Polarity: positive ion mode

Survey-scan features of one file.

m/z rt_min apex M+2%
513.419 12.83 3.0e0 -
299.877 12.83 2.0e0 -
186.974 12.84 3.6e1 -
429.322 12.84 2.5e1 -
556.437 12.84 4.1e0 -
473.344 12.84 1.4e1 -
101.011 12.84 8.1e0 -
531.265 12.84 6.1e0 -
223.990 12.85 2.2e1 -
169.979 12.86 8.1e0 -
149.024 12.86 7.1e0 -
161.977 12.87 5.7e0 -
289.910 12.87 3.1e0 -
385.298 12.88 1.7e1 -
111.980 12.88 1.0e1 -
248.881 12.88 4.1e0 -
241.891 12.89 2.8e1 -
468.390 12.89 1.2e1 -
117.960 12.89 1.0e1 -
112.518 12.90 3.2e1 -
140.996 12.90 2.8e1 -
125.968 12.90 9.2e0 -
408.367 12.90 9.1e0 -
101.011 12.90 8.1e0 -
139.465 12.90 5.1e0 -
109.525 12.90 3.0e0 -
113.448 12.90 2.0e0 -
138.972 12.90 9.2e0 -
130.965 12.91 1.3e1 -
114.969 12.91 5.3e0 -
117.953 12.92 1.2e1 -
113.516 12.92 5.2e0 -
243.890 12.93 3.0e1 -
124.958 12.93 6.1e0 -
295.880 12.93 3.0e0 -
243.885 12.94 3.2e1 -
128.955 12.94 1.6e1 -
137.965 12.94 1.2e1 -
105.957 12.94 3.0e0 -
341.265 12.95 6.1e0 -
335.259 12.95 3.0e0 -
110.019 12.95 3.3e1 -
185.983 12.95 4.1e0 -
285.907 12.95 3.0e0 -
306.901 12.96 6.1e0 -
109.018 12.97 3.0e0 -
101.066 12.98 9.3e0 -
604.201 12.98 2.0e0 -
142.993 12.99 1.6e1 -
100.014 12.99 1.5e1 -
169.987 12.99 8.1e0 -
110.519 13.00 7.9e0 -
155.978 13.00 5.1e0 -
108.973 13.00 4.1e0 -
131.530 13.00 3.0e0 -
133.930 13.00 3.0e0 -
140.957 13.01 1.6e1 -
114.017 13.01 7.6e0 -
112.972 13.01 5.5e0 -
224.985 13.01 4.1e0 -
144.986 13.02 1.4e1 -
293.897 13.02 3.0e0 -
241.888 13.03 3.0e1 -
112.521 13.03 2.1e1 -
100.962 13.03 7.1e0 -
103.967 13.03 3.0e0 -
276.057 13.03 2.0e0 -
242.884 13.04 7.5e0 -
163.986 13.05 6.1e0 -
113.519 13.05 4.1e0 -
337.279 13.06 2.8e1 -
113.017 13.06 2.7e1 -
223.992 13.06 2.3e1 -
258.899 13.06 1.3e1 -
128.959 13.06 1.2e1 -
195.999 13.06 6.1e0 -
101.508 13.07 1.0e1 -
435.250 13.07 6.1e0 -
114.977 13.07 3.0e0 -
265.181 13.08 4.1e0 -
167.994 13.09 8.1e0 -
112.960 13.09 6.3e0 -
102.035 13.09 3.0e0 -
111.978 13.10 8.7e0 -
285.903 13.10 6.1e0 -
112.328 13.10 2.0e0 -
101.071 13.11 1.5e1 -
140.954 13.11 1.1e1 -
243.890 13.12 3.1e1 -
100.444 13.12 2.0e0 -
130.968 13.12 1.2e1 -
313.913 13.12 1.0e1 -
144.976 13.12 6.1e0 -
146.975 13.12 5.1e0 -
115.967 13.13 3.0e1 -
112.518 13.13 2.8e1 -
165.987 13.13 1.5e1 -
385.291 13.13 1.0e1 -
145.959 13.14 1.8e1 -
100.016 13.14 1.4e1 -
838.517 13.14 3.0e0 -
506.476 13.14 2.0e0 -
108.514 13.14 2.0e0 -
199.179 13.14 2.0e0 -
125.971 13.15 9.1e0 -
258.907 13.16 1.5e1 -
553.405 13.16 2.0e0 -
140.957 13.17 1.2e1 -
417.230 13.17 7.1e0 -
158.004 13.17 7.1e0 -
163.991 13.17 6.1e0 -
419.249 13.17 4.1e0 -
182.964 13.17 2.9e1 -
102.129 13.17 7.1e0 -
112.939 13.17 3.0e0 -
114.016 13.18 8.8e0 -
113.515 13.18 5.1e0 -
112.267 13.18 3.0e0 -
113.963 13.19 2.5e1 -
139.465 13.20 2.0e0 -
243.886 13.22 3.1e1 -
142.997 13.22 1.2e1 -
128.954 13.23 1.2e1 -
286.901 13.23 8.1e0 -
149.026 13.23 5.3e0 -
527.434 13.23 4.1e0 -
115.963 13.23 2.9e1 -
156.993 13.23 1.3e1 -
531.396 13.23 1.0e1 -
195.997 13.23 7.1e0 -
101.509 13.24 1.2e1 -
487.358 13.24 1.2e1 -
102.126 13.24 7.5e0 -
465.270 13.25 3.3e1 -
341.280 13.25 4.1e0 -
241.887 13.27 2.4e1 -
165.989 13.27 2.3e1 -
284.916 13.27 1.7e1 -
137.968 13.28 1.4e1 -
160.981 13.28 5.1e0 -
154.971 13.28 1.7e1 -
243.882 13.29 2.9e1 -
111.980 13.29 9.1e0 -
291.119 13.29 5.8e0 -
584.461 13.29 2.0e0 -
140.993 13.30 3.2e1 -
639.145 13.30 1.1e1 -
286.910 13.30 9.1e0 -
169.981 13.30 6.8e0 -
103.964 13.30 4.1e0 -
111.897 13.30 3.0e0 -
157.013 13.30 3.0e0 -
112.516 13.31 2.8e1 -
159.968 13.31 8.1e0 -
435.256 13.31 8.1e0 -
291.900 13.31 3.0e0 -
483.274 13.32 2.0e1 -
117.962 13.33 1.7e1 -
575.421 13.33 6.1e0 -
213.886 13.33 3.0e0 -
515.035 13.33 2.0e0 -
100.013 13.34 2.0e1 -
101.015 13.34 9.1e0 -
484.268 13.34 6.1e0 -
102.129 13.34 5.1e0 -
341.875 13.34 4.1e0 -
111.847 13.34 3.0e0 -
101.072 13.36 1.5e1 -
178.995 13.36 1.2e1 -
487.353 13.36 1.1e1 -
291.613 13.36 8.1e0 -
250.872 13.36 3.0e0 -
539.188 13.37 3.1e1 -
241.891 13.37 2.8e1 -
537.197 13.38 1.4e1 -
290.614 13.38 1.3e1 -
256.915 13.38 1.1e1 -
101.509 13.38 8.3e0 -
109.523 13.38 7.1e0 -
101.965 13.38 7.1e0 -
167.989 13.38 6.1e0 -
161.975 13.38 6.1e0 -
100.925 13.38 2.0e0 -
115.966 13.39 3.1e1 -
505.255 13.39 2.2e1 -
156.993 13.39 8.1e0 -
160.981 13.39 6.3e0 -
110.968 13.39 6.1e0 -
338.266 13.39 4.1e0 -
448.260 13.39 1.3e1 -
149.033 13.39 9.1e0 -
108.966 13.39 5.1e0 -
139.018 13.39 4.1e0 -
186.982 13.40 3.5e1 -
149.989 13.40 6.1e0 -
112.579 13.40 2.0e0 -
607.165 13.40 2.0e0 -
465.721 13.41 2.0e0 -
284.912 13.42 1.7e1 -
105.959 13.42 3.0e0 -
